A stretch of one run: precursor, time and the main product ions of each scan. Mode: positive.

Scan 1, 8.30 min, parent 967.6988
dominant [> 30 %]: 967.697 | minor [≤ 5 %]: 174.134 216.905

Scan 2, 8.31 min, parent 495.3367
dominant [> 30 %]: 495.336 | minor [≤ 5 %]: 158.939 162.881 184.866 242.831 284.802 357.196 448.731 492.825 493.228

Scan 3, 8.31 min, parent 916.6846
dominant [> 30 %]: 104.075 510.388 916.683 | intermediate [5–30 %]: 184.050 226.934 511.392 548.525 549.546 572.343 | minor [≤ 5 %]: 336.917 530.523 898.661

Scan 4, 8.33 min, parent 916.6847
dominant [> 30 %]: 104.074 510.392 916.685 | intermediate [5–30 %]: 184.052 216.902 492.375 511.398 548.535 572.341 590.356 898.670 914.652 | minor [≤ 5 %]: 86.063 140.042 226.933 368.041 436.344 460.768 530.533 549.535 899.673 900.725

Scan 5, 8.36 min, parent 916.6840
dominant [> 30 %]: 104.074 510.389 916.682 | intermediate [5–30 %]: 90.943 105.076 184.050 339.186 492.379 511.387 548.530 572.345 898.677 | minor [≤ 5 %]: 327.315 530.523 899.662

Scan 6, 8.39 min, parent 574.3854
dominant [> 30 %]: 574.386 | intermediate [5–30 %]: 184.869 200.929 346.784 | minor [≤ 5 %]: 80.914 198.849 378.747 414.768

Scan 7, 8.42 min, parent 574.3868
dominant [> 30 %]: 574.385 | intermediate [5–30 %]: 184.865 200.929 346.777 | minor [≤ 5 %]: 175.017 264.916 339.183 553.354

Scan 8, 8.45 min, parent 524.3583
dominant [> 30 %]: 524.358 | minor [≤ 5 %]: 162.881 184.863 185.864 220.913 252.861 290.898 320.849 522.597

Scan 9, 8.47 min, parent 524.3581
dominant [> 30 %]: 524.359 | minor [≤ 5 %]: 107.935 184.048 184.865 190.881 284.806 330.245 446.716 522.591

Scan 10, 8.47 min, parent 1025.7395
dominant [> 30 %]: 1025.741 | minor [≤ 5 %]: 200.931 659.123

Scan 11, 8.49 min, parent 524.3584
dominant [> 30 %]: 524.358 | minor [≤ 5 %]: 128.924 173.130 184.864 252.857 284.806 346.778 348.777

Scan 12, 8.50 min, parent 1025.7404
dominant [> 30 %]: 1025.741 | minor [≤ 5 %]: 90.940 115.081 231.177 339.183 966.544

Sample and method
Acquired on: maXis
Sample: method: C18 reverse phase, ESI positive, maXis; run type: blank
Project: Sarcophyton coral samples from Palau
Tags: coral
Accession: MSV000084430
